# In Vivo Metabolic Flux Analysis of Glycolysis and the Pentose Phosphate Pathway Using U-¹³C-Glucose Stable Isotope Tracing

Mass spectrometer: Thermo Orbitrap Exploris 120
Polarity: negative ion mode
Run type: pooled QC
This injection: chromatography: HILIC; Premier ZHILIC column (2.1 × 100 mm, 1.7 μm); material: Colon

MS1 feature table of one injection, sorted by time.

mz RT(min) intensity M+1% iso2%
277.1808 0.43 7.4e5 - -
869.6101 0.43 5.6e5 - -
839.5638 0.43 5.1e5 - -
387.2402 0.43 3.0e5 - -
249.1530 0.44 1.7e6 - -
121.0295 0.44 1.5e6 - -
225.0720 0.44 1.4e6 - -
138.0197 0.44 1.1e6 - -
788.5449 0.44 1.0e6 - -
556.3045 0.44 9.7e5 29 -
285.2436 0.44 9.1e5 - -
327.2201 0.44 5.6e5 - -
342.2471 0.44 2.8e5 - -
197.1547 0.44 1.2e6 - -
813.5479 0.44 4.5e5 - -
641.0906 0.44 2.7e5 - -
582.3410 0.44 2.5e5 - -
179.1078 0.44 2.5e5 - -
822.5659 0.44 2.2e5 - -
281.2123 0.45 1.2e6 - -
267.1966 0.45 9.1e5 29 -
554.2889 0.45 7.4e5 - -
255.1967 0.45 3.8e5 - -
634.4089 0.45 3.7e5 - -
826.5971 0.45 3.4e5 - -
301.0156 0.45 2.9e5 - -
302.9852 0.45 2.0e5 - -
883.5340 0.45 1.6e6 62 -
248.1326 0.45 1.6e6 12 -
185.1547 0.45 1.4e6 - -
553.2763 0.45 7.9e5 - -
311.2228 0.45 7.6e5 - -
804.6121 0.45 6.0e5 - -
802.5966 0.45 4.5e5 45 -
376.2938 0.45 4.4e5 - -
229.1809 0.45 4.1e5 - -
261.1861 0.45 3.4e5 - -
888.5681 0.45 3.4e5 - -
778.5960 0.45 3.1e5 - -
558.3336 0.45 2.7e5 - -
832.5113 0.45 2.2e5 - -
431.3164 0.45 2.1e5 - -
509.3073 0.45 1.9e5 - -
214.0986 0.46 6.2e5 - -
187.0876 0.46 5.7e5 - -
275.1436 0.46 4.6e5 - -
828.6123 0.46 2.6e5 - -
823.5627 0.46 2.3e5 - -
860.5377 0.46 6.7e5 - -
530.2890 0.46 5.6e5 35 -
559.3043 0.46 5.0e5 - -
214.1449 0.46 3.3e5 - -
855.5024 0.46 3.1e5 - -
843.5171 0.46 2.4e5 - -
120.0316 0.46 2.1e5 - -
608.3935 0.47 1.9e6 42 -
835.5327 0.47 1.5e6 39 17
810.5291 0.47 1.5e6 56 -
375.2904 0.47 1.1e6 - -
243.1966 0.47 8.8e5 25 -
480.2734 0.47 7.9e5 - -
566.3661 0.47 7.7e5 - -
596.3932 0.47 6.4e5 33 -
183.0047 0.47 6.0e5 - -
636.4247 0.47 5.3e5 - -
504.2734 0.47 5.3e5 39 -
433.3323 0.47 4.8e5 - -
630.3775 0.47 4.5e5 - -
539.3551 0.47 4.1e5 - -
437.2674 0.47 4.1e5 - -
257.2121 0.47 3.6e5 - -
249.1496 0.47 3.4e5 - -
514.2633 0.47 2.8e5 - -
486.3306 0.47 2.8e5 - -
328.2130 0.47 2.4e5 - -
760.5135 0.47 2.3e5 - -
798.5659 0.47 2.2e5 - -
131.0714 0.47 2.1e5 - -
842.5055 0.47 2.0e5 - -
168.9894 0.47 6.9e5 - -
585.3519 0.47 6.4e5 - -
235.1373 0.47 3.8e5 - -
777.5845 0.47 3.0e5 - -
784.5135 0.47 2.9e5 - -
470.2994 0.47 2.7e5 - -
246.1168 0.47 2.3e5 - -
118.9926 0.48 1.4e6 - -
604.3625 0.48 1.2e6 - -
199.0070 0.48 9.0e5 - -
626.3463 0.48 5.5e5 - -
881.5182 0.48 5.2e5 75 -
492.3458 0.48 3.3e5 - -
584.3577 0.48 3.2e5 - -
535.3042 0.48 3.0e5 - -
800.5814 0.48 2.9e5 - -
225.0076 0.48 1.8e6 - -
606.3778 0.48 1.5e6 - -
221.1547 0.48 1.5e6 13 -
833.5183 0.48 1.1e6 - -
538.3513 0.48 1.0e6 - -
